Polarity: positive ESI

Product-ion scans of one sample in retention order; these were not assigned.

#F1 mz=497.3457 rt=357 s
86.095 = 35
89.058 = 37
95.085 = 26
97.099 = 44
124.999 = 36
133.087 = 27
137.138 = 26
166.088 = 22
171.102 = 36
184.072 = 633
209.115 = 21
227.126 = 25
239.105 = 21
268.105 = 24
276.205 = 25
282.149 = 25
307.260 = 31
345.207 = 29
363.217 = 22
408.215 = 27
415.186 = 23
431.256 = 31
435.211 = 24
446.781 = 28
465.341 = 31
476.261 = 30
479.296 = 28
479.388 = 25
480.336 = 23
494.298 = 87
494.789 = 54
495.277 = 115
495.328 = 145
495.428 = 25
495.789 = 61
497.346 = 1000

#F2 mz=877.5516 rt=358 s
143.101 = 38
155.008 = 40
177.109 = 47
184.070 = 56
227.203 = 44
279.138 = 34
301.163 = 74
313.274 = 36
314.272 = 45
323.260 = 58
324.258 = 34
387.141 = 35
419.267 = 63
437.690 = 41
455.278 = 35
523.332 = 41
525.247 = 40
537.937 = 34
539.383 = 37
557.399 = 41
583.285 = 103
584.271 = 41
700.447 = 35
737.907 = 41
738.421 = 35
821.223 = 51
873.394 = 55
873.492 = 52
873.529 = 87
873.574 = 41
874.019 = 49
874.485 = 93
874.568 = 58
874.817 = 42
875.511 = 123
877.547 = 1000

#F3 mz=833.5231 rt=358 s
121.145 = 47
133.089 = 53
138.125 = 38
149.093 = 34
184.069 = 34
189.109 = 37
215.122 = 63
221.136 = 53
223.140 = 38
248.102 = 37
248.146 = 37
265.169 = 47
313.161 = 42
319.174 = 40
323.259 = 47
324.255 = 43
385.205 = 42
438.791 = 46
455.164 = 45
537.292 = 35
732.465 = 38
776.379 = 53
814.813 = 43
817.527 = 37
827.048 = 35
829.487 = 107
829.717 = 45
830.062 = 42
830.429 = 37
830.507 = 57
830.605 = 37
830.994 = 55
831.453 = 102
831.494 = 115
831.547 = 86
833.523 = 1000

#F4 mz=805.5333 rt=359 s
137.132 = 49
146.099 = 50
161.064 = 50
184.073 = 53
215.129 = 56
249.112 = 54
307.264 = 72
335.206 = 51
411.289 = 65
413.240 = 51
469.296 = 70
470.796 = 70
491.240 = 49
515.219 = 56
537.335 = 56
564.814 = 50
628.832 = 50
698.444 = 47
744.444 = 46
755.431 = 53
786.568 = 56
786.604 = 47
787.903 = 50
793.517 = 47
801.488 = 79
801.700 = 58
801.787 = 88
801.957 = 61
802.437 = 94
802.488 = 68
802.572 = 69
803.408 = 94
803.477 = 337
803.559 = 69
803.614 = 61
805.527 = 1000

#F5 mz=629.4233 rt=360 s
89.067 = 20
107.085 = 17
147.121 = 16
161.127 = 17
185.110 = 16
195.088 = 15
203.153 = 17
215.126 = 28
221.142 = 17
227.198 = 28
245.196 = 15
259.139 = 27
286.132 = 15
307.264 = 47
308.267 = 47
309.197 = 17
319.243 = 15
321.151 = 15
323.258 = 21
345.233 = 16
369.208 = 19
405.278 = 17
420.331 = 21
455.337 = 18
499.348 = 26
513.298 = 16
595.390 = 24
618.683 = 15
620.329 = 20
625.852 = 19
626.380 = 179
626.887 = 64
627.378 = 127
627.421 = 78
627.883 = 23
629.424 = 1000

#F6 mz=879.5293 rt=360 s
173.097 = 21
185.082 = 25
196.086 = 21
227.201 = 25
245.072 = 22
259.155 = 39
287.163 = 23
287.240 = 23
292.166 = 23
321.248 = 37
395.152 = 28
437.253 = 21
445.436 = 26
449.230 = 30
455.325 = 21
521.372 = 23
581.338 = 23
583.295 = 30
586.253 = 23
665.321 = 25
761.478 = 26
772.986 = 21
782.435 = 21
783.473 = 21
829.059 = 22
849.554 = 21
863.569 = 26
867.466 = 29
875.465 = 41
875.515 = 51
875.570 = 58
876.523 = 94
876.579 = 84
877.406 = 23
877.549 = 605
879.533 = 1000

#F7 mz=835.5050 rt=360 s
121.099 = 24
133.088 = 27
149.129 = 29
183.142 = 27
184.069 = 38
209.116 = 27
215.134 = 32
228.138 = 26
273.230 = 32
337.221 = 27
346.197 = 28
365.202 = 25
435.266 = 25
440.281 = 29
460.329 = 25
504.236 = 27
511.340 = 46
570.264 = 26
662.910 = 28
704.422 = 28
738.979 = 28
774.445 = 24
781.503 = 25
805.024 = 34
816.002 = 31
827.485 = 37
831.435 = 28
831.547 = 41
831.626 = 50
832.457 = 33
832.496 = 88
833.004 = 31
833.332 = 37
833.521 = 582
833.997 = 58
835.502 = 1000

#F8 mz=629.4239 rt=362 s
89.059 = 73
133.084 = 29
137.134 = 25
149.104 = 22
177.114 = 35
178.862 = 21
189.115 = 24
193.166 = 29
195.138 = 26
203.140 = 18
211.142 = 23
215.125 = 22
226.130 = 19
254.158 = 20
267.183 = 22
269.146 = 19
307.263 = 79
309.277 = 19
323.261 = 31
331.173 = 19
343.134 = 21
348.131 = 21
372.267 = 19
411.219 = 19
429.339 = 22
532.255 = 20
595.385 = 21
623.855 = 20
626.370 = 107
626.425 = 43
626.473 = 24
626.783 = 20
626.874 = 58
627.391 = 109
627.876 = 50
629.425 = 1000

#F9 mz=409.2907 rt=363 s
81.069 = 68
89.055 = 46
91.055 = 74
107.083 = 58
121.100 = 44
131.083 = 68
133.087 = 116
135.116 = 72
177.113 = 62
187.155 = 58
201.097 = 44
207.007 = 46
209.152 = 44
210.971 = 66
227.199 = 135
228.201 = 44
245.101 = 44
249.102 = 44
263.234 = 52
266.169 = 46
282.250 = 44
290.256 = 50
291.183 = 64
307.186 = 64
307.269 = 44
321.245 = 58
344.135 = 46
366.181 = 54
368.018 = 46
391.283 = 68
391.334 = 48
398.748 = 50
407.263 = 66
407.330 = 108
407.735 = 46
409.292 = 1000

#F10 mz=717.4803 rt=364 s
93.071 = 19
131.069 = 19
133.084 = 52
206.119 = 18
215.122 = 35
225.078 = 21
227.119 = 23
239.176 = 20
269.150 = 23
275.168 = 25
275.210 = 29
295.066 = 18
303.230 = 33
307.261 = 54
309.277 = 21
319.189 = 21
321.125 = 20
323.255 = 23
371.235 = 22
389.219 = 33
419.229 = 30
421.258 = 21
434.198 = 20
473.779 = 19
677.418 = 20
679.497 = 33
696.468 = 19
698.408 = 20
713.441 = 26
714.426 = 56
714.527 = 28
714.911 = 31
715.408 = 59
715.463 = 80
715.929 = 28
717.476 = 1000

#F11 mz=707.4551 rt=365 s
87.041 = 5
133.086 = 6
227.201 = 7
229.155 = 5
284.189 = 5
507.280 = 13
704.420 = 18
704.502 = 12
704.921 = 6
705.354 = 5
705.426 = 33
705.925 = 33
707.457 = 1000

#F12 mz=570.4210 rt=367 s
87.041 = 40
133.088 = 170
162.104 = 44
177.121 = 57
201.108 = 38
211.058 = 48
211.093 = 38
227.199 = 1000
228.143 = 52
228.204 = 183
245.074 = 47
245.223 = 45
252.151 = 59
273.953 = 39
277.130 = 38
303.242 = 48
313.274 = 119
314.270 = 40
320.753 = 35
333.199 = 37
343.256 = 68
365.246 = 60
371.252 = 48
383.243 = 45
411.236 = 46
418.224 = 52
454.335 = 41
527.586 = 35
547.812 = 37
553.341 = 45
553.392 = 231
554.396 = 51
567.322 = 62
568.328 = 114
570.423 = 560

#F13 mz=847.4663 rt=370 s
89.056 = 62
161.064 = 41
177.138 = 51
184.070 = 101
185.061 = 40
215.127 = 72
221.113 = 44
293.213 = 43
321.259 = 45
325.272 = 72
429.178 = 88
438.484 = 39
441.208 = 62
482.281 = 38
497.309 = 49
513.334 = 38
564.300 = 45
569.304 = 40
591.226 = 73
593.409 = 45
657.655 = 49
685.382 = 61
729.874 = 40
803.497 = 39
808.508 = 39
836.975 = 41
842.835 = 53
843.417 = 41
843.453 = 39
843.511 = 105
844.362 = 46
844.506 = 159
845.006 = 153
845.500 = 128
845.949 = 46
847.468 = 1000

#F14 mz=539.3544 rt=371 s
87.041 = 22
89.060 = 28
101.062 = 23
123.077 = 16
133.086 = 40
145.088 = 19
155.134 = 13
175.161 = 14
185.134 = 14
189.108 = 17
207.179 = 17
213.807 = 13
250.141 = 17
253.249 = 26
254.145 = 25
263.237 = 21
282.284 = 18
307.265 = 20
327.292 = 13
331.167 = 13
383.241 = 16
446.269 = 13
463.277 = 13
471.286 = 15
474.223 = 13
475.281 = 14
502.263 = 26
514.332 = 18
530.857 = 15
536.327 = 123
536.829 = 35
536.980 = 15
537.279 = 31
537.342 = 184
537.831 = 20
539.353 = 1000

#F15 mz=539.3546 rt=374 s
83.081 = 11
105.064 = 10
121.100 = 16
133.083 = 18
137.095 = 12
157.087 = 12
177.105 = 9
186.028 = 10
202.113 = 10
210.110 = 12
221.152 = 9
224.095 = 10
233.132 = 9
242.292 = 17
245.228 = 11
246.244 = 11
253.256 = 9
281.234 = 10
325.257 = 13
361.184 = 10
365.272 = 11
382.199 = 11
384.240 = 9
391.699 = 14
477.318 = 9
479.271 = 12
481.334 = 14
505.315 = 12
509.311 = 10
536.318 = 52
536.648 = 9
536.819 = 51
537.342 = 139
537.382 = 34
539.355 = 1000

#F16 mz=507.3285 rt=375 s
89.061 = 16
107.084 = 8
109.102 = 8
113.055 = 9
131.080 = 9
133.089 = 10
171.063 = 13
177.110 = 11
184.071 = 26
199.143 = 10
209.116 = 9
217.122 = 10
230.090 = 9
231.173 = 13
244.072 = 9
247.221 = 9
268.298 = 13
307.274 = 11
323.256 = 11
359.202 = 9
362.216 = 10
367.269 = 9
381.190 = 10
387.782 = 9
388.862 = 10
421.219 = 22
422.227 = 12
433.321 = 9
436.260 = 10
451.311 = 12
474.833 = 9
478.295 = 9
493.317 = 10
504.301 = 10
505.312 = 58
507.329 = 1000

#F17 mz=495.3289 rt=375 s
83.086 = 15
87.041 = 16
104.107 = 108
105.111 = 10
107.089 = 10
124.995 = 13
167.088 = 12
177.111 = 23
177.146 = 10
184.073 = 300
185.080 = 31
190.100 = 13
199.121 = 12
217.168 = 11
236.143 = 11
255.104 = 11
258.115 = 14
263.237 = 15
265.163 = 13
269.218 = 14
283.075 = 10
300.176 = 11
303.147 = 10
323.162 = 12
325.274 = 16
370.134 = 11
399.244 = 12
447.204 = 11
460.380 = 11
475.347 = 14
478.334 = 54
492.293 = 43
493.128 = 11
493.309 = 33
493.352 = 35
495.330 = 1000

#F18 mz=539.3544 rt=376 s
89.060 = 23
133.086 = 11
151.115 = 10
169.130 = 13
173.076 = 12
177.123 = 12
215.125 = 14
221.133 = 19
222.139 = 11
227.199 = 16
233.096 = 13
245.138 = 18
280.146 = 17
282.158 = 14
294.176 = 10
298.160 = 12
299.268 = 13
317.704 = 11
363.182 = 11
367.754 = 11
391.260 = 14
443.310 = 13
465.198 = 11
485.781 = 10
493.712 = 10
504.402 = 10
508.299 = 12
521.361 = 12
529.840 = 12
535.854 = 14
536.321 = 35
536.815 = 17
537.259 = 23
537.336 = 111
537.482 = 12
539.353 = 1000

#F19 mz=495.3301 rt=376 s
86.095 = 54
89.059 = 14
104.106 = 95
107.101 = 15
112.082 = 14
125.001 = 28
133.096 = 13
135.113 = 17
158.984 = 15
171.079 = 12
184.073 = 376
185.074 = 18
193.154 = 15
210.128 = 18
223.112 = 14
272.050 = 14
277.147 = 14
299.144 = 12
307.267 = 15
313.272 = 35
428.351 = 11
435.279 = 12
478.328 = 51
479.358 = 19
490.102 = 11
492.292 = 34
492.791 = 19
493.322 = 61
495.329 = 1000

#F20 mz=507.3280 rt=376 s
89.058 = 26
90.062 = 8
105.069 = 17
125.132 = 8
133.091 = 10
153.092 = 8
155.090 = 10
167.111 = 8
171.107 = 8
174.071 = 9
183.097 = 10
184.072 = 13
188.072 = 9
189.105 = 11
191.165 = 10
202.109 = 9
203.186 = 14
211.167 = 16
243.118 = 9
243.211 = 10
257.222 = 8
265.164 = 12
267.201 = 8
307.274 = 11
323.082 = 8
328.185 = 8
331.260 = 10
337.271 = 12
354.251 = 9
355.291 = 10
359.223 = 8
421.216 = 16
484.297 = 11
504.311 = 9
505.306 = 19
507.328 = 1000

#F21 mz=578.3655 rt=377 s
89.059 = 55
133.087 = 72
145.096 = 25
177.111 = 69
188.100 = 25
199.123 = 48
203.140 = 24
215.126 = 39
247.034 = 19
251.149 = 26
257.249 = 26
303.239 = 19
307.260 = 33
316.729 = 20
319.222 = 20
322.281 = 24
323.255 = 40
333.187 = 38
371.235 = 25
427.721 = 20
483.281 = 49
522.340 = 20
567.385 = 50
567.878 = 42
568.392 = 22
575.031 = 24
575.362 = 121
575.408 = 338
575.881 = 104
576.410 = 176
576.566 = 22
578.365 = 1000

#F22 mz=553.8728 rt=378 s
87.043 = 60
89.058 = 407
99.044 = 36
133.087 = 249
152.056 = 35
166.088 = 43
177.112 = 123
188.103 = 168
199.127 = 58
210.115 = 97
213.221 = 67
221.139 = 68
227.126 = 51
254.141 = 52
277.091 = 36
289.169 = 34
294.211 = 58
307.270 = 42
309.193 = 42
331.178 = 43
338.241 = 36
371.229 = 51
395.236 = 39
397.248 = 43
461.260 = 90
470.129 = 35
533.307 = 50
545.356 = 174
545.862 = 142
551.358 = 1000
552.357 = 529

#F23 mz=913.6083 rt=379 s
909.656 = 30
910.615 = 5
910.663 = 12
911.494 = 8
913.608 = 1000

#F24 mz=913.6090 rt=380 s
89.059 = 9
133.089 = 7
764.972 = 5
909.507 = 6
909.581 = 7
909.658 = 29
910.038 = 5
910.522 = 8
910.659 = 19
911.542 = 9
911.640 = 5
913.609 = 1000

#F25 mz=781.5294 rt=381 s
777.575 = 27
778.580 = 15
781.530 = 1000

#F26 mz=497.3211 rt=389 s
85.101 = 89
87.081 = 19
89.057 = 110
99.111 = 23
109.104 = 15
117.093 = 26
118.091 = 14
133.085 = 146
134.089 = 18
155.099 = 21
169.195 = 16
177.112 = 75
183.105 = 18
184.076 = 61
199.126 = 62
213.218 = 27
217.128 = 15
221.134 = 37
232.119 = 15
233.792 = 15
257.249 = 15
284.110 = 15
302.279 = 24
321.125 = 16
395.232 = 20
399.743 = 15
402.233 = 20
477.343 = 22
478.316 = 21
481.277 = 15
486.368 = 29
494.312 = 79
494.813 = 76
495.343 = 96
497.318 = 1000

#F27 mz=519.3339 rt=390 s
85.101 = 25
89.060 = 136
99.118 = 35
113.132 = 26
133.085 = 63
155.096 = 17
169.193 = 31
177.111 = 34
184.072 = 46
213.213 = 19
221.137 = 22
257.246 = 29
265.160 = 28
279.209 = 19
325.275 = 41
508.844 = 28
516.326 = 41
516.819 = 26
517.370 = 577
519.332 = 1000

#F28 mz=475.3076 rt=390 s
85.099 = 27
89.059 = 134
124.081 = 52
133.086 = 142
177.110 = 91
325.277 = 36
464.315 = 36
464.819 = 27
472.301 = 57
472.798 = 112
473.345 = 840
475.305 = 1000

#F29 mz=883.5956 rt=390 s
215.129 = 5
219.121 = 5
325.276 = 5
351.251 = 7
352.253 = 5
389.089 = 5
435.272 = 6
758.441 = 6
845.583 = 5
879.408 = 5
879.539 = 7
879.646 = 21
880.048 = 8
880.522 = 11
880.646 = 17
880.985 = 8
881.527 = 16
881.601 = 7
881.654 = 6
881.997 = 11
883.598 = 1000

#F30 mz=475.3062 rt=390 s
80.055 = 30
85.100 = 44
87.053 = 27
89.058 = 92
90.062 = 24
99.115 = 25
102.066 = 44
117.092 = 37
133.087 = 129
162.127 = 20
166.094 = 28
169.194 = 21
175.097 = 24
177.113 = 66
188.101 = 17
189.109 = 22
199.125 = 28
210.116 = 31
221.134 = 26
271.204 = 23
293.144 = 18
325.269 = 19
380.225 = 22
381.226 = 18
441.364 = 17
450.284 = 33
457.347 = 20
459.285 = 17
464.322 = 48
472.297 = 128
472.797 = 94
473.243 = 17
473.347 = 556
475.304 = 1000

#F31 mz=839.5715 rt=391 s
89.061 = 6
133.084 = 8
184.072 = 8
199.130 = 5
260.206 = 5
781.550 = 5
835.493 = 12
835.552 = 7
835.616 = 31
836.438 = 6
836.484 = 6
836.539 = 14
836.629 = 21
837.535 = 21
839.572 = 1000

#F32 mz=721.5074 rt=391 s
87.046 = 8
89.056 = 9
117.090 = 8
125.100 = 7
131.069 = 11
133.086 = 22
173.120 = 11
177.128 = 8
184.075 = 11
199.095 = 9
199.134 = 7
215.128 = 8
229.070 = 7
257.240 = 7
275.201 = 7
303.169 = 8
307.265 = 19
315.175 = 10
323.269 = 9
355.830 = 8
399.742 = 7
429.205 = 7
457.790 = 8
527.811 = 7
579.358 = 7
674.408 = 7
683.449 = 9
697.982 = 7
717.472 = 87
717.952 = 27
718.476 = 192
718.958 = 14
719.433 = 63
719.489 = 89
719.929 = 11
721.508 = 1000

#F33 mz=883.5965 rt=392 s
89.058 = 8
133.084 = 12
134.071 = 5
193.122 = 5
215.124 = 7
409.285 = 5
423.269 = 5
617.352 = 6
669.388 = 5
686.724 = 5
764.431 = 5
769.528 = 6
879.562 = 17
879.649 = 24
880.522 = 7
880.557 = 9
880.640 = 14
881.422 = 7
881.508 = 12
881.591 = 10
881.657 = 5
882.037 = 6
883.597 = 1000

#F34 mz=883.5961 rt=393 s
89.059 = 10
135.094 = 5
200.138 = 6
227.067 = 5
481.315 = 7
534.293 = 7
619.291 = 6
644.389 = 5
758.438 = 5
845.500 = 5
862.632 = 5
879.543 = 9
879.590 = 7
879.645 = 20
880.513 = 13
880.599 = 7
880.648 = 9
881.507 = 11
881.544 = 13
881.589 = 12
881.650 = 8
883.599 = 1000

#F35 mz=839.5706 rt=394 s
133.082 = 11
184.071 = 11
325.276 = 6
835.535 = 16
835.613 = 26
836.480 = 6
836.559 = 9
836.618 = 14
837.207 = 6
837.469 = 12
837.540 = 11
839.571 = 1000

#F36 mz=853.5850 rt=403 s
87.044 = 7
89.060 = 7
133.083 = 9
227.125 = 10
343.186 = 7
503.340 = 6
829.481 = 6
849.534 = 11
849.625 = 13
850.003 = 8
850.565 = 16
850.623 = 5
851.528 = 12
851.566 = 8
851.615 = 7
853.587 = 1000

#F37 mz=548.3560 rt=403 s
85.101 = 22
89.059 = 80
133.085 = 121
155.099 = 22
177.112 = 89
221.135 = 50
545.345 = 71
545.401 = 627
545.864 = 53
546.404 = 295
548.353 = 1000

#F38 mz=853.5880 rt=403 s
280.169 = 8
497.259 = 6
534.296 = 5
849.509 = 8
849.633 = 26
850.001 = 5
850.550 = 8
850.664 = 11
851.470 = 9
851.521 = 11
851.562 = 12
853.587 = 1000

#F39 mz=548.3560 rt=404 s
85.102 = 36
89.058 = 105
99.115 = 23
133.085 = 109
177.113 = 59
221.137 = 27
265.163 = 24
271.261 = 23
301.216 = 24
537.365 = 18
545.401 = 590
545.851 = 41
545.873 = 47
546.403 = 249
548.353 = 1000

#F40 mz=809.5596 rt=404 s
87.044 = 6
89.058 = 8
184.074 = 6
215.124 = 7
307.260 = 6
367.299 = 6
411.209 = 5
805.500 = 16
805.611 = 14
807.523 = 11
807.555 = 11
809.559 = 1000
